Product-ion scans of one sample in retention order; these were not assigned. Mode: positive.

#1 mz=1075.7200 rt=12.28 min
656.4547|100.0
890.4663|76.4
588.6198|70.9

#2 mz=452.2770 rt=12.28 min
367.2605|100.0
439.8327|56.0
351.1575|43.9
212.7996|42.4
265.1958|42.4
326.2083|42.4
209.0848|39.4
369.1300|39.4
70.0752|37.9
89.0625|37.9

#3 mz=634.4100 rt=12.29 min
255.2369|100.0
450.7058|98.4

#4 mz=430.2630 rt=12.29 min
389.2820|100.0
388.3290|69.5
413.3782|42.6
167.0063|32.5
390.2845|28.0
181.1624|26.9
261.1368|26.9
286.1048|26.9
79.0539|24.6
149.1361|24.6

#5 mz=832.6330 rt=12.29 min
832.6388|100.0
815.6050|21.0
816.6157|14.8
133.0883|8.9
313.3160|4.8
221.1309|4.2
89.0596|4.0
323.2023|4.0
309.1978|3.3
177.1093|3.2

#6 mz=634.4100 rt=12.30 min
616.1023|100.0

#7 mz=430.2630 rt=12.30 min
109.1067|100.0
413.3917|90.7
150.0451|76.7
163.1606|69.8
413.3537|67.4
311.2945|65.1
119.0055|62.8
389.2926|62.8
134.1076|58.1
389.2698|58.1

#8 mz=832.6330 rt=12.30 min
832.6318|100.0
133.0909|14.3
815.6066|13.6
177.1108|11.5
89.0619|8.8
221.1432|8.3
177.1196|6.6
816.6030|6.0
265.1574|5.3
690.8287|5.3

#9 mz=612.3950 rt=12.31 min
117.0924|100.0

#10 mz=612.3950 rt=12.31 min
612.4114|100.0
612.3436|0.5

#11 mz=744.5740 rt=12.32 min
177.1102|100.0
133.0871|79.8
727.5544|76.5
313.3185|57.1
89.0587|53.4
357.3376|50.3
728.5629|48.9
313.3081|38.1
503.3162|36.9
353.2159|33.5

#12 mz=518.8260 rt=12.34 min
86.0993|100.0
227.1762|89.3
342.2087|57.6
229.1190|57.4
441.2725|40.0
199.1801|38.0
201.1214|35.3
328.1857|33.8
384.2711|23.2
366.2650|20.3

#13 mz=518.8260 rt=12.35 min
227.1798|100.0
395.2743|49.1
328.1863|48.2
384.2774|41.0
86.0941|38.5
84.0470|36.9
497.3637|35.8
199.1779|33.5
230.1346|30.6
215.1120|27.9

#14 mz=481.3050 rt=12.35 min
441.3005|100.0
441.3160|83.0
441.2834|60.8
315.1651|52.3
133.0868|42.1
373.1451|36.5
193.0865|29.0
187.0987|28.1
399.2014|28.1
438.2710|25.3

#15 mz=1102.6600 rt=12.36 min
1072.7144|100.0
1062.9501|85.4
850.7010|82.9
1080.3654|80.5
845.8259|70.8
955.0475|65.9
1045.6350|65.9
900.8076|53.7
994.9241|51.2
1080.6750|51.2

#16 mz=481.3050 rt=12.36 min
441.2975|100.0
441.3186|72.5
441.3430|65.9
177.1739|56.4
180.1752|34.9
130.0934|34.1
251.0921|34.1
356.2358|31.8
435.3233|31.0
265.1404|28.6

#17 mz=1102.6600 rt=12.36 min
1094.6691|100.0
1084.6361|63.1
761.7102|52.3
786.3467|52.3
1099.5668|49.2
1044.7076|43.1
374.6971|40.0
314.1806|38.5
1057.2480|36.9
1095.2388|32.3

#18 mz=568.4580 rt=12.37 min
133.0878|100.0
89.0606|46.7
177.1114|29.9
551.4608|19.3
313.3212|11.5
327.2184|10.8
239.1495|8.7
551.4816|8.7
298.0578|8.3
83.0836|7.8

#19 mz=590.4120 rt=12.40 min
117.0969|100.0
117.0907|82.0
428.2391|46.6
175.1334|46.4
108.0879|44.4
59.0500|31.6
350.2566|28.3
357.2614|25.0
489.4076|25.0
115.0727|23.3

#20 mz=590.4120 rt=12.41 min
117.0921|100.0
108.0870|87.8
175.1382|66.3
59.0492|61.5
550.3964|42.9
108.0784|42.9
426.3094|42.0
241.2356|38.1
463.3320|38.1
117.0875|35.4

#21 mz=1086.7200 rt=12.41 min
405.3609|100.0
724.0356|84.2
1068.7606|75.0
673.8957|72.3
591.2598|59.2
772.8954|43.4

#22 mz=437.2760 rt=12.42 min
397.2001|100.0
437.2706|48.9
119.0877|34.0
396.2419|34.0
166.1732|33.6
397.2388|30.1
123.1279|25.6
93.0735|22.9
89.0613|17.9
244.2264|17.2

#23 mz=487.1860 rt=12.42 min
447.3711|100.0
447.3425|95.2
448.2197|83.3
340.3567|81.0
363.2744|78.6
121.1005|69.1
452.3303|64.3
315.2412|61.9
447.2490|61.9
247.1986|59.5

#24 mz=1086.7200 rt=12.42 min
1086.7037|100.0
1008.2104|1.5
1080.6455|1.4
813.4315|1.3
356.7546|1.0
615.2524|1.0
1065.0005|0.9
1075.4666|0.8
770.5563|0.8
947.5367|0.7

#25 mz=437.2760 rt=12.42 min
397.2033|100.0
397.2524|86.1
397.3193|30.2
357.1682|29.8
201.1033|28.7
133.0950|27.7
267.2233|25.1
396.2566|22.0
330.2633|21.0
337.2130|18.0

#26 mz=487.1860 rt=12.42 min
469.3886|100.0
447.3335|81.0
365.2769|79.8
184.1373|59.5
224.2096|57.0
205.1497|53.2
430.3400|53.2
447.2878|49.4
408.2351|45.6
405.1450|41.8

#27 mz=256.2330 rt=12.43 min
102.0993|100.0
102.0937|51.2
88.0735|36.6
88.0795|36.2
83.0869|33.9
97.1050|30.4
116.1098|28.7
144.1419|26.4
240.2039|23.6
57.0702|21.9

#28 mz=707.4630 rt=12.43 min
707.4722|100.0
117.0881|1.8
399.2370|1.5
225.1206|1.4
679.2945|1.4
175.1295|1.3
654.9402|1.1
337.1604|1.1
297.1641|1.0
270.2542|1.0

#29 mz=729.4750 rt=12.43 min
388.6711|100.0
628.2975|66.6
568.3407|50.6
353.1895|49.4
131.0702|43.2
693.5123|43.2
304.1128|40.7
689.4033|40.7
387.3357|38.3
616.5752|37.0

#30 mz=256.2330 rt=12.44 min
102.0940|100.0
88.0759|90.6
97.0669|23.4
116.1037|22.8
116.1157|18.2
105.0714|16.2
155.0591|14.0
71.0929|12.1
108.0950|12.1
67.0533|10.6

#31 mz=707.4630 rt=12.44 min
707.4732|100.0
589.3844|1.1
497.3554|1.0
646.4556|1.0
613.7088|1.0
692.2164|0.9
694.7643|0.9
671.4842|0.8
591.3818|0.8
232.1767|0.7

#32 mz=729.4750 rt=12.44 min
505.9948|100.0
713.6104|86.6
335.2104|80.6
419.3264|79.1
184.0659|50.7
630.6886|50.7
325.2737|46.3
705.9442|41.8
707.0662|41.8
162.1418|38.8

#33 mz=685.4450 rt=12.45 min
568.3970|100.0
553.3558|88.4
562.3685|88.4
118.1015|71.1
175.1322|71.1
371.1286|71.1
572.7661|61.5
442.2014|59.6
123.0890|57.7
625.4185|55.7

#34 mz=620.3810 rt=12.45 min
510.9811|100.0
115.0755|85.7
187.1138|85.7
458.3033|79.6
107.9762|73.4
337.3742|67.3
389.1867|67.3
519.3111|65.3
341.0540|59.2
556.3941|59.2

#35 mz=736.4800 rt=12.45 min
736.4854|100.0
721.8057|2.5
707.9675|2.2
701.9514|2.1
566.3681|1.6
654.9767|1.6
707.4653|1.6
99.0928|1.5
383.2657|1.4
365.1155|1.4

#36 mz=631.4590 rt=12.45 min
305.1482|100.0
551.3407|62.5
555.3178|61.2
614.4880|56.2
355.0388|47.5
537.3192|41.2
277.1947|40.0
602.3870|36.2
460.2120|35.0
358.0690|33.7

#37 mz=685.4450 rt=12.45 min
452.0018|100.0
209.1262|92.0
177.1233|82.0
545.2721|64.0
529.1739|60.0
315.1711|58.0
374.1783|56.0
669.5243|56.0
388.1194|54.0
459.2910|50.0

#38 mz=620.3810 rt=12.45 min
101.0987|100.0
117.0974|94.3
570.3563|69.0
593.3690|67.6
529.2684|60.6
415.2792|50.7
552.2877|46.5
428.5094|45.1
333.1574|39.4
255.0314|38.0

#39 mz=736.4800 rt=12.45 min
707.4784|100.0
708.4630|54.7
681.9496|53.3
171.0377|48.0
369.9141|48.0
481.2639|45.3
378.2558|38.7
513.3050|38.7
679.4590|37.3
709.0041|37.3

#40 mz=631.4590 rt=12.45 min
550.1918|100.0
303.1932|45.4
117.0962|36.4
305.2154|29.7
91.0592|28.9
413.2327|28.1
587.2141|27.3
157.1067|24.0
548.2871|24.0
591.3734|23.1

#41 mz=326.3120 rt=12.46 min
256.2651|100.0
257.2648|14.1
158.1566|6.2
285.1009|6.2
102.0893|4.1
271.2888|4.0
102.0949|3.9

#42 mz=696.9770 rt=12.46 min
311.2953|100.0
311.3116|19.8
582.2875|14.6
207.0742|10.4
577.2364|10.1
233.1844|8.9
312.3019|8.9
564.3860|8.6
117.0908|7.9
157.1234|7.9

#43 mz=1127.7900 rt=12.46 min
837.5046|100.0
1115.8484|70.4
721.4797|61.1
1109.1721|57.4
1066.5232|53.7
692.1485|51.9
1011.0203|51.9
1097.5530|46.3
327.1567|38.9
911.7495|38.9

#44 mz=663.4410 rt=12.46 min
663.4428|100.0
605.4329|13.2
437.2830|10.7
575.5181|6.8
229.1117|6.4
623.1576|6.1
655.8931|6.1
288.1659|5.9
358.1930|5.9
506.4899|5.7

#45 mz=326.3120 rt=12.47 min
256.2639|100.0
257.2749|14.4
257.2641|5.6
102.0905|5.3
144.1466|4.1

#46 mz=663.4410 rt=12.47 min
218.8418|100.0
313.0801|92.9
598.8909|78.6
626.1659|69.0
338.9930|66.6
588.8549|61.9
519.9137|57.1
650.9424|57.1
162.1376|54.8
512.0756|54.8

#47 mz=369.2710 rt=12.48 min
328.3470|100.0
167.0713|28.9
121.0738|26.0
193.1313|21.6
243.7917|20.1
299.2430|19.1
187.0145|18.6
93.0303|16.2
281.1236|16.2
95.0936|14.2

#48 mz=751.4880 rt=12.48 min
751.4854|100.0
498.0587|12.9
550.1476|11.6
211.0933|10.4
605.3390|8.5
326.0047|8.0
175.0355|7.8
651.3494|7.8
223.0463|7.2
427.3022|7.2

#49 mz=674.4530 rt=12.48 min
233.1764|100.0
117.0892|55.0
644.4474|48.7
592.3671|45.0
179.1457|42.5
643.3760|42.5
279.2068|40.0
669.6973|37.5
89.0601|35.0
222.1297|33.7

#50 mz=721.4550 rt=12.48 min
547.2907|100.0
586.6623|71.9
343.0243|68.4
509.7814|63.1
527.9980|59.7
306.1142|57.9
707.8944|52.6
693.4093|50.9
379.1433|49.1
546.2999|49.1

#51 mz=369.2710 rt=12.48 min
328.3481|100.0
369.2675|40.4
108.0578|30.7
323.1803|23.3
135.0433|19.6
256.2910|19.6
251.0942|15.9
262.2678|14.8
258.2785|13.2
259.1897|12.7

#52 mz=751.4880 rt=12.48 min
751.4879|100.0
708.5708|17.9
619.8815|14.0
581.2554|13.6
407.2380|11.7
722.4830|11.7
563.3786|11.3
415.2269|9.3
703.4528|9.3
346.7703|8.6

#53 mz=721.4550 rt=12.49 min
571.2072|100.0
686.5320|95.0
680.3275|85.0
598.3777|75.0
699.1254|67.5
145.0679|62.5
517.8103|62.5
663.9421|60.0
685.4534|60.0
191.1277|57.5

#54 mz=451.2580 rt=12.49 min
395.2148|100.0
399.2626|22.0
107.9718|18.7
267.8549|18.1
410.2665|17.0
438.2438|15.4
281.0720|14.8
187.1500|14.3
255.1360|12.1
319.0744|12.1

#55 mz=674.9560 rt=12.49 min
131.0710|100.0
131.0788|63.5
475.0925|32.4
422.0940|27.7
291.2689|26.9
319.2944|26.9
157.0950|25.3
470.3075|23.7
475.9850|23.7
460.2911|21.4

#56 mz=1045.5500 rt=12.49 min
1045.5576|100.0
995.9636|10.4
767.9713|8.3
912.5736|8.1
999.3631|6.5
963.9590|6.0
276.8873|5.4
903.9542|5.4
410.2950|4.4
447.9619|4.4

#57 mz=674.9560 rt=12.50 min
338.1781|100.0
647.4312|78.7
89.0212|72.3
177.1191|70.2
658.4624|61.7
212.8526|59.6
317.2145|55.3
530.3867|55.3
638.0738|53.2
357.1789|46.8

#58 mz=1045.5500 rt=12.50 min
903.4779|100.0
924.5346|95.2
938.6113|71.4
916.7123|61.9
796.7045|57.1
687.5032|54.8
802.5342|52.4
681.4558|50.0
822.4331|47.6
1031.9557|47.6

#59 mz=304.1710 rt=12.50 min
245.1207|100.0
276.1644|89.1
262.1682|78.2
259.2386|69.5
193.1580|67.4
207.0588|60.8
95.0853|54.3
234.1368|54.3
279.2831|54.3
108.0379|52.2

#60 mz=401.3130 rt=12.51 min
95.0896|100.0
383.3342|64.3
365.3319|62.7
175.1120|46.2
384.3507|46.1
384.3314|38.9
247.2475|33.7
197.1344|28.5
125.0686|28.0
271.1662|26.4

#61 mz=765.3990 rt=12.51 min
765.4071|100.0
347.2516|3.1
598.3429|2.5
678.2997|2.4
743.5333|2.4
675.4139|2.3
157.0721|2.0
651.3260|2.0
429.1950|1.7
179.1759|1.5

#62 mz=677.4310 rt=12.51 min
677.4377|100.0
525.8718|10.8
472.1424|4.5
608.8770|4.4
291.1283|4.3
597.0237|4.0
603.3159|3.5
642.4471|3.4
670.4276|3.2
207.0416|3.0

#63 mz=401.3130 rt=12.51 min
161.0977|100.0
162.0521|74.1
135.1186|72.3
384.3369|71.3
253.1979|65.6
365.3191|64.5
383.3411|60.2
383.3207|58.6
81.0740|53.0
95.0892|47.0

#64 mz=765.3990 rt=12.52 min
765.4051|100.0
743.1503|2.8
761.9944|2.3
219.0850|2.2
245.1762|2.2
597.3324|2.0
281.1840|1.7
593.3444|1.7
641.3405|1.7
736.9835|1.7

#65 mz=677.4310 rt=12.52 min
117.0962|100.0
508.2906|100.0
373.1262|79.6
660.4225|70.3
584.3030|68.5
633.0497|66.7
358.3181|61.1
547.4279|55.5
599.1636|53.7
642.0386|51.8

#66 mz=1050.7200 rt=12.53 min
1050.7073|100.0
685.4493|18.2
686.4547|5.3
1032.6989|3.2
1033.7002|2.4
937.6299|1.3
610.4520|0.8
709.5040|0.6
938.6210|0.6

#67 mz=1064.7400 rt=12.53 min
699.4672|100.0
700.4719|32.8
1046.7186|21.4
1047.7267|17.8
952.6547|9.2
951.6399|8.8
610.4453|8.6
723.5320|5.0
724.5432|4.0
1047.7639|3.8

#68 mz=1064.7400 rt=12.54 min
699.4642|100.0
700.4670|24.8
1046.7112|24.5
1047.7172|16.8
951.6417|15.7
455.2934|4.2
952.6473|3.9
610.4413|3.6
568.3798|3.4
933.6103|3.3

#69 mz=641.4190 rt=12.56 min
237.1748|100.0
437.7972|86.5
508.9079|82.7
117.0986|80.7

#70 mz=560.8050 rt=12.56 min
86.0961|100.0
560.8089|82.6
402.7361|80.8
525.3521|63.1
526.2463|54.6
254.2506|43.1
366.2663|33.8
412.2773|33.1
132.1011|32.3
525.4202|32.3

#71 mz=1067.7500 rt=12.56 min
702.4708|100.0
700.4623|62.7
439.4518|61.2
1049.7112|60.4
457.3063|36.6
708.5408|35.8
1048.7172|35.8
1050.7357|35.1
823.5623|28.4
1057.1561|27.6

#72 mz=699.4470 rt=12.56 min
699.4561|100.0
455.2795|5.2
568.3740|3.5
559.3627|2.9
597.3856|2.8
227.1727|2.6
201.1336|2.3
456.2870|2.0
459.2862|1.9
630.5544|1.9

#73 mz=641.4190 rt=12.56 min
97.0684|100.0
469.2268|86.6

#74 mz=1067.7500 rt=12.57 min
1067.7559|100.0
701.4786|33.8
699.4717|13.7
1047.2081|11.2
986.9742|9.8
587.3480|9.2
701.4496|8.8
518.3637|7.8
836.5955|7.8
1039.7655|7.5

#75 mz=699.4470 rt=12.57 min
529.5118|100.0
663.4359|81.7
131.0753|68.3
115.0793|65.0
447.3103|48.4
526.3245|48.4
643.3636|48.4
515.4025|45.0
312.3058|43.3
321.2029|41.7

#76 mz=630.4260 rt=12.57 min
612.0448|100.0
381.3014|94.0
487.3176|94.0
604.4122|94.0
233.1854|87.9
503.3708|84.9
128.9542|81.9
157.1280|78.8
557.7528|78.8
576.3865|75.8

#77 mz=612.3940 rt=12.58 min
196.8722|100.0
368.3604|78.6
593.3918|57.1
170.2196|55.4
367.2547|50.0
528.2160|46.4
199.1178|44.6
289.1184|42.9
399.2148|41.1
166.0362|35.7

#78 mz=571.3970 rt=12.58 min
531.0435|100.0
309.1279|74.6
97.1049|61.0
484.4239|52.5
445.0264|47.4
403.1949|42.3
328.1994|37.3
430.3665|37.3
279.1826|35.6
303.0150|35.6

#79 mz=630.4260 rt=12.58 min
621.4077|100.0
571.5035|84.7
601.7299|80.4
99.0786|78.2
117.0899|78.2
590.4095|78.2
345.1241|73.9
583.4727|73.9
379.2558|71.7
180.9637|60.9

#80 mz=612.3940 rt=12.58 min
246.1585|100.0
312.3074|100.0
583.9318|74.5
284.2728|69.1
554.8548|45.4
597.4198|45.4
289.1711|43.6
466.2366|43.6
479.2767|43.6
583.3306|43.6

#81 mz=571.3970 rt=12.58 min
427.2901|100.0
534.3120|84.2
512.3733|65.7
354.1218|44.3
317.0468|42.8
259.0994|41.4
470.1057|41.4
295.2350|38.6
95.0834|35.7
343.2502|34.3

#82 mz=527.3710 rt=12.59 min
359.2162|100.0
500.2943|78.5
422.2949|75.0
133.0849|50.0
311.2751|48.2
335.0650|46.4
327.0967|44.6
356.0912|42.8
510.4429|42.8
134.0932|39.3

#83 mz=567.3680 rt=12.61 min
309.2946|100.0
443.8095|50.6
507.3526|49.5
387.2267|36.3
174.0223|35.2
426.4117|35.2
302.1018|31.9
396.1370|31.9
264.1810|30.8
272.1138|29.7

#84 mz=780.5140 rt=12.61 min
780.5193|100.0
526.2901|2.4
712.5317|2.2
371.2350|1.9
445.2683|1.7
225.1564|1.7
527.5361|1.7
132.1036|1.6
256.8172|1.6
603.1098|1.6

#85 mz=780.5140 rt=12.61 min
780.5189|100.0
254.1549|5.1
588.4277|4.7
772.4019|3.0
626.9316|2.8
693.4506|2.8
521.2996|2.6
722.4891|2.6
740.1984|2.5
406.8763|2.4

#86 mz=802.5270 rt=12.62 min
802.5377|100.0
535.8800|2.9
378.1494|2.3
561.1496|2.3
560.7562|2.2
78.0384|2.1
166.1272|2.1
675.2088|2.1
117.0922|1.9
316.0841|1.9

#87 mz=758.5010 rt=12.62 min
758.5078|100.0
394.1918|6.2
291.1942|4.1
247.2066|2.6
590.2491|2.6
617.5641|2.4
674.4836|2.2
489.9403|2.1
209.0455|1.9
744.4533|1.8

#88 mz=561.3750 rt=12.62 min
561.3674|100.0
270.0877|46.2
512.8027|31.9
409.7686|30.8
534.4387|26.0
520.2712|19.1
511.7332|17.5
490.2364|15.9
515.8563|15.4
231.1739|14.9

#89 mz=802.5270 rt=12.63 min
802.5331|100.0
679.4811|3.7
763.1357|3.1
793.4567|2.7
668.3121|2.3
175.1279|2.2
448.2943|2.2
788.3484|2.2
666.4937|2.1
623.0843|1.9

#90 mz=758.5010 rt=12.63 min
758.5079|100.0
184.0826|6.5
184.0711|4.6
263.0089|2.0
703.3346|1.7
453.3061|1.5
608.4692|1.4
205.1023|1.3
683.9515|1.3
307.1198|1.1

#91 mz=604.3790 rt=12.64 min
292.1959|100.0
292.2098|62.8
407.3528|33.9
390.2850|27.3
519.8934|27.3
539.3611|27.3
261.2160|25.6
404.2277|24.8
417.2610|24.0
544.0933|23.1

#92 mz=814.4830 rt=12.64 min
814.4843|100.0
184.0784|3.5
769.5803|2.6
161.1170|2.3
383.1492|2.1
117.0916|1.8
763.8438|1.8
227.1808|1.6
468.1119|1.6
157.1289|1.5

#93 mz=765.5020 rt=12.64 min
648.4703|100.0
484.8378|70.6
239.0867|64.7
720.3461|60.8
103.0788|54.9
167.0616|54.9
276.1748|54.9
409.2024|54.9
667.4903|54.9
727.4085|54.9

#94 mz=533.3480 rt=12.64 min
533.3550|100.0
337.7744|23.9
410.2760|20.0
195.0936|17.9
512.3762|17.2
229.1202|16.5
296.2018|16.5
199.1926|15.8
141.1441|14.8
141.0705|12.0

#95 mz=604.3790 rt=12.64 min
121.1063|100.0
82.9429|72.7
292.1819|69.1
311.2000|69.1
299.0303|65.4
278.2217|63.6
313.0386|60.0
437.2456|52.7
561.3225|52.7
571.4729|50.9

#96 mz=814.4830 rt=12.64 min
814.4896|100.0
305.1938|2.3
782.4586|2.0
117.0936|1.9
511.2098|1.9
520.3161|1.4
579.7087|1.3
633.0616|1.3
468.2082|1.3
517.3443|1.3

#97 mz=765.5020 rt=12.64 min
765.5110|100.0
719.4741|3.0
293.2063|2.9
327.1953|2.0
349.2643|2.0
691.0406|1.9
282.2661|1.8
175.1420|1.7
128.1110|1.6
558.5240|1.6

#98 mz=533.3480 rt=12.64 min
533.3458|100.0
249.1803|60.3
86.1019|46.5
113.0678|41.9
227.1882|38.0
342.2231|32.8
342.1967|24.9
201.1236|22.9
202.1303|22.3
87.1025|21.0

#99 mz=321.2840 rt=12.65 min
281.0621|100.0
281.0494|85.1
95.0872|56.8
97.1050|42.4
109.1016|39.5
135.1198|31.7
121.1014|31.6
79.0530|24.5
81.0713|23.7
97.0750|21.9

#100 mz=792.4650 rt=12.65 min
792.4703|100.0
763.5277|2.4
409.2769|2.2
736.0144|2.2
643.9579|2.1
506.2430|2.0
656.7651|1.9
165.0999|1.8
691.4113|1.5
484.2915|1.4

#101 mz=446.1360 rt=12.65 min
341.0178|100.0
405.2467|50.0
341.0373|40.2
250.1505|35.6
207.0307|34.1
147.0649|33.3
390.2427|33.3
325.0027|26.5
345.1844|25.0
207.0413|24.2

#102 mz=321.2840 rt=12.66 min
281.0515|100.0
95.0846|86.3
81.0726|68.2
83.0861|59.5
135.1178|59.3
93.0739|57.5
109.1004|53.2
69.0713|49.0
97.0998|47.7
123.1192|43.8

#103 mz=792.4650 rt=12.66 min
792.4747|100.0
117.0965|1.2
674.2990|1.0
721.4913|0.9
115.0801|0.9
111.1188|0.9
525.2679|0.9
471.2250|0.8
361.2381|0.8
783.9587|0.8

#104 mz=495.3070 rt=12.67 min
383.2045|100.0
384.2117|15.0
271.0802|14.3
337.2014|7.6
383.2322|4.3
271.0935|3.9

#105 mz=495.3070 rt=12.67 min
383.2045|100.0
271.0865|18.1
384.2081|13.4
271.0721|5.7
337.1996|4.7

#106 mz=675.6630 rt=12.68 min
338.3420|100.0
339.3480|17.3
321.3150|15.6
303.3043|7.8
322.3236|4.5
303.3167|4.1

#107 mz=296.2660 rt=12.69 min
107.0868|100.0
121.1026|90.5
69.0770|81.8
135.1145|71.6
97.1000|64.2
93.0726|59.5
111.0825|50.7
83.0863|46.6
91.0594|44.2
93.0667|43.9

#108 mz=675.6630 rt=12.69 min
338.3423|100.0
321.3154|18.3
339.3474|17.0
303.3076|7.5
322.3209|4.2

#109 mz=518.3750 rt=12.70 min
518.3794|100.0
186.0875|43.4
129.0141|42.1
477.3435|37.9
185.0935|34.8
185.0847|33.9
147.0391|30.5
249.0522|30.2
203.0936|29.3
319.1690|26.2

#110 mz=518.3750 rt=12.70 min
518.3741|100.0
215.0630|34.0
129.0188|28.6
483.2470|22.4
152.1179|21.2
199.1784|19.5
477.3637|16.6
139.0059|14.9
148.0306|13.7
225.1021|13.7

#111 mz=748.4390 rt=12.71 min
748.4470|100.0
117.0546|0.7

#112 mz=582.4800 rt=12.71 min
152.1079|100.0
252.1967|96.0
326.2378|55.0
270.2135|17.1
554.3367|15.3
153.1094|13.3
528.1810|13.1
313.2846|11.3
327.2431|9.0
200.1029|8.4

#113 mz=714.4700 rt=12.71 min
714.4795|100.0
553.3721|2.5
278.2297|1.0
639.0845|0.8
545.3111|0.7
600.9352|0.7
175.1483|0.7
525.1584|0.7
631.2715|0.7
668.5408|0.6

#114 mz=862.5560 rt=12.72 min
862.5576|100.0
826.6343|1.3
782.9348|0.9
599.1665|0.8
413.2866|0.6
336.7611|0.6
321.2493|0.6
569.5175|0.6
415.0466|0.5
603.1628|0.5

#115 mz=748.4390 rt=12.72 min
748.4473|100.0
117.0942|0.7
609.0621|0.6
523.6795|0.6
742.6787|0.5
621.4105|0.5

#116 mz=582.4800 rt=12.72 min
152.1096|100.0
252.1979|65.9
252.1865|26.2
253.2039|20.5
564.4662|15.9
565.4624|13.3
153.1115|11.1
270.2053|10.9
124.1149|10.5
528.4434|9.6

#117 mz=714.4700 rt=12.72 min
659.1941|100.0
624.2129|80.5
688.9944|64.3
233.1741|58.6
615.0594|49.4
652.4460|47.1
696.5837|43.7
551.4380|42.5
557.2625|42.5
696.5337|40.2

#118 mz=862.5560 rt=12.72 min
862.5558|100.0
642.5695|0.7
157.0982|0.6
632.0229|0.6
87.0476|0.5
357.1253|0.5
748.8463|0.5
583.4954|0.5

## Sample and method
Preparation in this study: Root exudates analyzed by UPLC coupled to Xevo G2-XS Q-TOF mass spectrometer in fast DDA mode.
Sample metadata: run type: pooled QC
Project: CoverCrop RootExudates LCMS/MS DDA
